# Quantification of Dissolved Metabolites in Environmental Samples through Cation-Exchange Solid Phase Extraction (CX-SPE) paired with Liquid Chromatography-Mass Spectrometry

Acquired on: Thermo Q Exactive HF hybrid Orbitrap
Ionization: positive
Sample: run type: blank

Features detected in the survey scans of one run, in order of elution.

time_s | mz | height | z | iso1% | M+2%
272 | 158.118 | 1.7e4 | - | - | -
272 | 315.158 | 1.6e4 | - | - | -
272 | 191.129 | 1.5e4 | - | - | -
272 | 240.233 | 1.3e4 | - | - | -
273 | 369.102 | 2.5e4 | - | - | -
273 | 170.118 | 2.3e4 | - | - | -
273 | 430.019 | 1.6e4 | - | - | -
276 | 107.967 | 4.4e4 | - | - | -
276 | 717.127 | 2.3e4 | - | - | -
276 | 124.040 | 2.1e4 | - | - | -
276 | 83.050 | 2.1e4 | - | - | -
276 | 127.050 | 2.0e4 | - | - | -
277 | 319.055 | 5.4e4 | - | - | -
277 | 180.109 | 3.2e4 | - | - | -
277 | 530.143 | 2.3e4 | - | - | -
277 | 233.915 | 1.9e4 | - | - | -
277 | 421.049 | 1.8e4 | - | - | -
277 | 105.034 | 1.3e4 | - | - | -
277 | 438.193 | 2.6e4 | - | - | -
277 | 422.203 | 2.0e4 | - | - | -
277 | 383.133 | 1.8e4 | - | - | -
277 | 283.166 | 1.8e4 | - | - | -
277 | 190.098 | 1.6e4 | - | - | -
277 | 182.190 | 1.3e4 | - | - | -
278 | 242.285 | 1.8e4 | - | - | -
278 | 185.129 | 1.7e4 | - | - | -
278 | 464.993 | 1.6e4 | - | - | -
278 | 331.187 | 1.6e4 | - | - | -
278 | 152.118 | 1.6e4 | - | - | -
278 | 230.118 | 1.6e4 | - | - | -
278 | 212.164 | 1.5e4 | - | - | -
278 | 82.066 | 1.3e4 | - | - | -
279 | 492.324 | 6.1e4 | - | - | -
279 | 352.321 | 1.9e4 | - | - | -
279 | 695.145 | 1.9e4 | - | - | -
279 | 167.118 | 1.8e4 | - | - | -
280 | 405.135 | 2.9e4 | - | - | -
280 | 145.097 | 1.9e4 | - | - | -
280 | 281.150 | 1.8e4 | - | - | -
280 | 88.022 | 1.7e4 | - | - | -
280 | 105.070 | 1.6e4 | - | - | -
280 | 102.055 | 1.6e4 | - | - | -
280 | 82.053 | 1.3e4 | - | - | -
281 | 211.294 | 2.2e4 | - | - | -
281 | 252.138 | 1.9e4 | - | - | -
281 | 616.223 | 1.7e4 | - | - | -
281 | 108.081 | 1.6e4 | - | - | -
281 | 228.215 | 1.4e4 | - | - | -
282 | 135.097 | 4.8e4 | - | - | -
282 | 166.080 | 1.7e4 | - | - | -
283 | 120.102 | 2.1e4 | - | - | -
284 | 506.040 | 2.7e4 | - | - | -
284 | 134.090 | 1.6e4 | - | - | -
285 | 226.108 | 2.5e4 | - | - | -
285 | 169.097 | 1.9e4 | - | - | -
286 | 388.197 | 1.8e4 | - | - | -
286 | 127.050 | 1.7e4 | - | - | -
286 | 316.321 | 1.7e4 | - | - | -
286 | 215.103 | 1.7e4 | - | - | -
286 | 217.089 | 1.6e4 | - | - | -
286 | 210.134 | 1.6e4 | - | - | -
287 | 136.022 | 5.8e4 | - | - | -
287 | 181.102 | 3.8e4 | - | - | -
287 | 119.086 | 1.9e4 | - | - | -
287 | 195.113 | 1.7e4 | - | - | -
287 | 318.170 | 1.6e4 | - | - | -
287 | 421.049 | 1.6e4 | - | - | -
287 | 128.071 | 1.6e4 | - | - | -
287 | 464.993 | 1.5e4 | - | - | -
287 | 357.967 | 1.5e4 | - | - | -
287 | 214.180 | 1.4e4 | - | - | -
288 | 234.185 | 2.3e4 | - | - | -
288 | 298.176 | 1.9e4 | - | - | -
288 | 247.166 | 1.9e4 | - | - | -
288 | 170.129 | 1.9e4 | - | - | -
288 | 246.134 | 1.9e4 | - | - | -
288 | 410.374 | 1.8e4 | - | - | -
288 | 461.139 | 1.8e4 | - | - | -
288 | 371.327 | 1.7e4 | - | - | -
288 | 134.097 | 1.6e4 | - | - | -
288 | 294.206 | 1.5e4 | - | - | -
289 | 170.060 | 2.6e4 | - | - | -
289 | 355.102 | 2.3e4 | - | - | -
289 | 430.020 | 2.3e4 | - | - | -
289 | 211.294 | 2.2e4 | - | - | -
289 | 344.228 | 2.0e4 | - | - | -
289 | 416.021 | 2.0e4 | - | - | -
289 | 164.118 | 1.8e4 | - | - | -
289 | 383.134 | 1.6e4 | - | - | -
290 | 251.055 | 2.4e4 | - | - | -
290 | 145.986 | 2.3e4 | - | - | -
290 | 421.233 | 2.2e4 | - | - | -
290 | 117.103 | 2.1e4 | - | - | -
290 | 370.234 | 2.0e4 | - | - | -
290 | 281.150 | 1.9e4 | - | - | -
290 | 335.978 | 1.8e4 | - | - | -
290 | 182.190 | 1.7e4 | - | - | -
290 | 140.107 | 1.7e4 | - | - | -
290 | 289.176 | 1.5e4 | - | - | -
290 | 152.107 | 1.5e4 | - | - | -
290 | 286.202 | 1.4e4 | - | - | -
291 | 236.128 | 2.3e4 | - | - | -
291 | 315.158 | 1.7e4 | - | - | -
291 | 135.067 | 1.4e4 | - | - | -
292 | 273.089 | 8.4e4 | - | - | -
292 | 292.015 | 6.5e4 | - | - | -
292 | 151.092 | 2.2e4 | - | - | -
292 | 251.223 | 2.2e4 | - | - | -
292 | 445.667 | 2.0e4 | - | - | -
292 | 258.243 | 1.6e4 | - | - | -
293 | 318.301 | 2.5e4 | - | - | -
293 | 78.956 | 1.5e4 | - | - | -
293 | 403.234 | 1.3e4 | - | - | -
294 | 127.125 | 3.3e4 | - | - | -
294 | 178.986 | 2.4e4 | - | - | -
294 | 173.130 | 2.0e4 | - | - | -
294 | 436.343 | 2.0e4 | - | - | -
294 | 130.061 | 1.9e4 | - | - | -
294 | 134.118 | 1.9e4 | - | - | -
295 | 170.097 | 1.6e4 | - | - | -
295 | 181.109 | 1.5e4 | - | - | -
296 | 96.056 | 8.6e4 | - | - | -
296 | 120.056 | 4.5e4 | - | - | -
296 | 134.097 | 2.8e4 | - | - | -
296 | 106.066 | 2.7e4 | - | - | -
296 | 108.045 | 2.3e4 | - | - | -
296 | 256.984 | 1.9e4 | - | - | -
296 | 191.129 | 1.6e4 | - | - | -
296 | 96.058 | 1.6e4 | - | - | -
296 | 124.040 | 1.5e4 | - | - | -
297 | 112.062 | 7.8e4 | - | - | -
297 | 65.027 | 5.8e4 | - | - | -
298 | 156.102 | 2.1e4 | - | - | -
298 | 135.067 | 1.7e4 | - | - | -
298 | 150.092 | 1.4e4 | - | - | -
299 | 217.107 | 2.1e4 | - | - | -
299 | 195.088 | 1.7e4 | - | - | -
299 | 288.144 | 1.5e4 | - | - | -
300 | 77.039 | 2.2e4 | - | - | -
300 | 85.051 | 2.1e4 | - | - | -
300 | 187.058 | 2.1e4 | - | - | -
300 | 100.087 | 2.1e4 | - | - | -
300 | 217.089 | 2.0e4 | - | - | -
300 | 86.097 | 1.8e4 | - | - | -
300 | 352.321 | 1.7e4 | - | - | -
300 | 170.027 | 1.6e4 | - | - | -
301 | 251.055 | 2.2e4 | - | - | -
301 | 331.202 | 2.2e4 | - | - | -
301 | 97.051 | 2.1e4 | - | - | -
301 | 249.124 | 1.8e4 | - | - | -
301 | 113.046 | 1.8e4 | - | - | -
301 | 242.285 | 1.7e4 | - | - | -
301 | 165.139 | 1.7e4 | - | - | -
302 | 277.199 | 4.9e4 | - | - | -
302 | 250.144 | 3.3e4 | - | - | -
302 | 251.985 | 2.6e4 | - | - | -
302 | 366.211 | 2.4e4 | - | - | -
302 | 227.172 | 2.1e4 | - | - | -
303 | 226.211 | 2.2e4 | - | - | -
303 | 108.081 | 1.9e4 | - | - | -
303 | 371.229 | 1.8e4 | - | - | -
303 | 195.113 | 1.7e4 | - | - | -
303 | 202.108 | 1.6e4 | - | - | -
303 | 105.070 | 1.6e4 | - | - | -
303 | 536.165 | 1.4e4 | - | - | -
304 | 126.078 | 3.9e4 | - | - | -
304 | 474.145 | 3.4e4 | - | - | -
304 | 312.041 | 2.0e4 | - | - | -
304 | 101.108 | 1.9e4 | - | - | -
304 | 164.093 | 1.8e4 | - | - | -
304 | 164.136 | 1.6e4 | - | - | -
304 | 167.118 | 1.5e4 | - | - | -
305 | 211.294 | 1.7e4 | - | - | -
305 | 245.150 | 1.7e4 | - | - | -
305 | 228.215 | 1.6e4 | - | - | -
306 | 132.056 | 2.6e4 | - | - | -
306 | 279.159 | 2.3e4 | - | - | -
306 | 421.049 | 2.0e4 | - | - | -
306 | 335.158 | 1.7e4 | - | - | -
307 | 281.150 | 1.9e4 | - | - | -
307 | 383.134 | 1.8e4 | - | - | -
307 | 202.217 | 1.5e4 | - | - | -
308 | 210.134 | 2.8e4 | - | - | -
308 | 95.050 | 2.3e4 | - | - | -
308 | 150.091 | 2.0e4 | - | - | -
308 | 187.058 | 1.8e4 | - | - | -
308 | 164.118 | 1.6e4 | - | - | -
308 | 141.139 | 1.5e4 | - | - | -
309 | 165.076 | 3.2e4 | - | - | -
309 | 140.107 | 2.5e4 | - | - | -
309 | 141.047 | 2.2e4 | - | - | -
309 | 170.129 | 1.4e4 | - | - | -
310 | 140.143 | 4.2e4 | - | - | -
310 | 127.050 | 2.2e4 | - | - | -
310 | 82.049 | 2.0e4 | - | - | -
310 | 152.118 | 1.9e4 | - | - | -
310 | 128.071 | 1.8e4 | - | - | -
310 | 298.176 | 1.6e4 | - | - | -
310 | 257.165 | 1.4e4 | - | - | -
310 | 82.053 | 1.6e4 | - | - | -
311 | 399.347 | 2.1e4 | - | - | -
311 | 412.993 | 2.1e4 | - | - | -
311 | 247.166 | 1.9e4 | - | - | -
311 | 504.124 | 1.9e4 | - | - | -
311 | 613.246 | 1.4e4 | - | - | -
311 | 113.046 | 1.4e4 | - | - | -
312 | 722.510 | 3.7e4 | - | - | -
312 | 717.127 | 1.9e4 | - | - | -
312 | 439.211 | 1.9e4 | - | - | -
312 | 127.062 | 1.9e4 | - | - | -
312 | 119.086 | 1.8e4 | - | - | -
312 | 708.512 | 1.8e4 | - | - | -
312 | 167.082 | 1.7e4 | - | - | -
312 | 340.348 | 1.3e4 | - | - | -
313 | 155.087 | 2.3e4 | - | - | -
313 | 252.138 | 1.8e4 | - | - | -
313 | 384.978 | 1.7e4 | - | - | -
313 | 214.180 | 1.5e4 | - | - | -
313 | 401.207 | 1.4e4 | - | - | -
314 | 100.040 | 1.7e4 | - | - | -
316 | 369.101 | 2.1e4 | - | - | -
316 | 169.097 | 2.0e4 | - | - | -
316 | 89.060 | 1.9e4 | - | - | -
316 | 96.058 | 1.8e4 | - | - | -
316 | 152.107 | 1.6e4 | - | - | -
316 | 224.128 | 1.6e4 | - | - | -
316 | 121.076 | 1.5e4 | - | - | -
317 | 410.375 | 1.7e4 | - | - | -
317 | 115.095 | 1.5e4 | - | - | -
320 | 140.986 | 2.2e4 | - | - | -
320 | 308.197 | 2.0e4 | - | - | -
320 | 163.123 | 1.9e4 | - | - | -
320 | 371.327 | 1.8e4 | - | - | -
320 | 434.039 | 1.7e4 | - | - | -
320 | 310.311 | 1.7e4 | - | - | -
320 | 230.118 | 1.7e4 | - | - | -
320 | 170.154 | 1.6e4 | - | - | -
320 | 344.228 | 1.4e4 | - | - | -
321 | 164.093 | 2.0e4 | - | - | -
321 | 464.993 | 1.9e4 | - | - | -
321 | 383.134 | 1.7e4 | - | - | -
321 | 127.050 | 1.6e4 | - | - | -
321 | 141.114 | 1.6e4 | - | - | -
321 | 141.102 | 1.6e4 | - | - | -
321 | 286.201 | 1.5e4 | - | - | -
321 | 244.118 | 1.3e4 | - | - | -
322 | 590.064 | 5.7e4 | - | - | -
322 | 406.057 | 2.2e4 | - | - | -
322 | 241.003 | 1.8e4 | - | - | -
322 | 218.211 | 1.7e4 | - | - | -
322 | 357.967 | 1.7e4 | - | - | -
322 | 288.144 | 1.6e4 | - | - | -
322 | 152.071 | 1.5e4 | - | - | -
323 | 282.030 | 7.4e4 | - | - | -
323 | 695.145 | 2.5e4 | - | - | -
323 | 61.062 | 1.9e4 | - | - | -
323 | 258.243 | 1.8e4 | - | - | -
323 | 341.087 | 1.5e4 | - | - | -
324 | 354.337 | 1.9e4 | - | - | -
324 | 370.186 | 1.8e4 | - | - | -
324 | 131.082 | 1.8e4 | - | - | -
324 | 536.165 | 1.5e4 | - | - | -
324 | 289.176 | 1.5e4 | - | - | -
324 | 124.040 | 1.4e4 | - | - | -
324 | 332.186 | 1.3e4 | - | - | -
325 | 126.078 | 3.3e4 | - | - | -
325 | 210.185 | 2.4e4 | - | - | -
325 | 170.027 | 1.8e4 | - | - | -
325 | 82.053 | 1.8e4 | - | - | -
325 | 436.343 | 1.8e4 | - | - | -
325 | 88.022 | 1.5e4 | - | - | -
325 | 181.109 | 1.4e4 | - | - | -
326 | 680.480 | 3.2e4 | - | - | -
326 | 416.215 | 2.4e4 | - | - | -
326 | 257.165 | 2.3e4 | - | - | -
326 | 140.959 | 2.3e4 | - | - | -
326 | 352.047 | 2.1e4 | - | - | -
326 | 85.040 | 2.1e4 | - | - | -
326 | 388.197 | 1.7e4 | - | - | -
326 | 410.375 | 1.9e4 | - | - | -
326 | 170.129 | 1.9e4 | - | - | -
326 | 155.087 | 1.7e4 | - | - | -
327 | 216.124 | 1.6e4 | - | - | -
327 | 191.129 | 1.5e4 | - | - | -
327 | 152.118 | 1.4e4 | - | - | -
328 | 461.139 | 2.1e4 | - | - | -
328 | 212.901 | 2.0e4 | - | - | -
328 | 318.170 | 2.0e4 | - | - | -
328 | 261.160 | 1.9e4 | - | - | -
328 | 310.311 | 1.6e4 | - | - | -
328 | 100.087 | 1.6e4 | - | - | -
328 | 164.136 | 1.4e4 | - | - | -
328 | 164.118 | 1.4e4 | - | - | -
329 | 105.034 | 1.4e4 | - | - | -
329 | 102.055 | 1.3e4 | - | - | -
329 | 141.066 | 1.3e4 | - | - | -
330 | 247.166 | 2.3e4 | - | - | -
330 | 316.321 | 1.6e4 | - | - | -
330 | 182.190 | 1.5e4 | - | - | -
330 | 170.097 | 1.5e4 | - | - | -
332 | 424.141 | 5.5e4 | - | - | -
332 | 352.321 | 1.8e4 | - | - | -
332 | 108.081 | 1.7e4 | - | - | -
332 | 335.158 | 1.5e4 | - | - | -
334 | 235.913 | 1.8e4 | - | - | -
334 | 258.243 | 1.5e4 | - | - | -
335 | 99.081 | 2.1e4 | - | - | -
336 | 430.020 | 2.1e4 | - | - | -
336 | 213.196 | 1.8e4 | - | - | -
336 | 299.161 | 1.8e4 | - | - | -
336 | 165.139 | 1.7e4 | - | - | -
336 | 245.194 | 1.7e4 | - | - | -
336 | 159.031 | 1.7e4 | - | - | -
336 | 190.098 | 1.3e4 | - | - | -
337 | 369.101 | 2.1e4 | - | - | -
337 | 136.994 | 2.1e4 | - | - | -
337 | 352.047 | 2.0e4 | - | - | -
337 | 286.202 | 1.7e4 | - | - | -
338 | 240.142 | 2.3e4 | - | - | -
338 | 209.013 | 2.0e4 | - | - | -
338 | 212.258 | 1.9e4 | - | - | -
338 | 257.165 | 1.9e4 | - | - | -
338 | 117.103 | 1.9e4 | - | - | -
338 | 251.223 | 1.8e4 | - | - | -
338 | 403.234 | 1.7e4 | - | - | -
338 | 185.129 | 1.7e4 | - | - | -
338 | 370.234 | 1.5e4 | - | - | -
338 | 110.097 | 1.3e4 | - | - | -
339 | 493.327 | 2.3e4 | - | - | -
339 | 340.123 | 2.2e4 | - | - | -
339 | 211.294 | 2.2e4 | - | - | -
339 | 215.103 | 1.9e4 | - | - | -
339 | 158.081 | 1.8e4 | - | - | -
339 | 119.086 | 1.5e4 | - | - | -
340 | 312.276 | 4.5e4 | - | - | -
340 | 149.060 | 1.9e4 | - | - | -
340 | 434.039 | 1.7e4 | - | - | -
340 | 227.169 | 1.7e4 | - | - | -
340 | 152.118 | 1.5e4 | - | - | -
340 | 341.087 | 1.4e4 | - | - | -
340 | 422.202 | 1.4e4 | - | - | -
341 | 371.229 | 1.9e4 | - | - | -
341 | 388.254 | 1.9e4 | - | - | -
341 | 195.113 | 1.7e4 | - | - | -
341 | 111.081 | 1.7e4 | - | - | -
342 | 179.064 | 2.3e4 | - | - | -
342 | 127.050 | 2.1e4 | - | - | -
342 | 294.206 | 1.5e4 | - | - | -
342 | 421.233 | 1.3e4 | - | - | -
343 | 146.118 | 5.8e4 | - | - | -
343 | 358.234 | 2.5e4 | - | - | -
343 | 144.928 | 2.4e4 | - | - | -
343 | 230.118 | 1.9e4 | - | - | -
343 | 504.124 | 1.9e4 | - | - | -
343 | 335.978 | 1.8e4 | - | - | -
343 | 289.249 | 1.8e4 | - | - | -
343 | 105.034 | 1.5e4 | - | - | -
343 | 216.067 | 1.4e4 | - | - | -
343 | 152.107 | 1.3e4 | - | - | -
344 | 474.144 | 2.6e4 | - | - | -
344 | 298.176 | 1.7e4 | - | - | -
344 | 240.233 | 1.6e4 | - | - | -
344 | 708.512 | 1.6e4 | - | - | -
344 | 193.159 | 1.5e4 | - | - | -
344 | 352.260 | 1.4e4 | - | - | -
344 | 392.192 | 1.3e4 | - | - | -
344 | 93.034 | 2.7e4 | - | - | -
344 | 663.454 | 2.7e4 | - | - | -
344 | 445.667 | 2.1e4 | - | - | -
344 | 151.123 | 1.9e4 | - | - | -
344 | 212.164 | 1.7e4 | - | - | -
344 | 344.228 | 1.7e4 | - | - | -
345 | 242.285 | 1.6e4 | - | - | -
346 | 332.186 | 1.6e4 | - | - | -
347 | 149.014 | 2.3e4 | - | - | -
348 | 220.170 | 2.3e4 | - | - | -
348 | 82.049 | 1.6e4 | - | - | -
349 | 89.072 | 9.5e4 | - | - | -
349 | 721.508 | 9.5e4 | - | - | -
349 | 114.067 | 9.5e4 | - | - | -
349 | 138.103 | 9.3e4 | - | - | -
349 | 164.093 | 8.8e4 | - | - | -
349 | 168.113 | 8.4e4 | - | - | -
349 | 290.269 | 8.4e4 | - | - | -
349 | 381.110 | 7.1e4 | - | - | -
349 | 100.051 | 6.4e4 | - | - | -
349 | 380.174 | 6.4e4 | - | - | -
349 | 175.098 | 6.3e4 | - | - | -
349 | 167.093 | 6.1e4 | - | - | -
349 | 207.124 | 6.0e4 | - | - | -
349 | 156.077 | 6.0e4 | - | - | -
349 | 181.109 | 5.8e4 | - | - | -
349 | 178.098 | 5.7e4 | - | - | -
349 | 246.243 | 5.4e4 | - | - | -
349 | 177.114 | 4.5e4 | - | - | -
349 | 275.278 | 4.4e4 | - | - | -
349 | 227.167 | 4.2e4 | - | - | -
349 | 141.102 | 4.1e4 | - | - | -
349 | 180.113 | 3.9e4 | - | - | -
349 | 135.067 | 3.3e4 | - | - | -
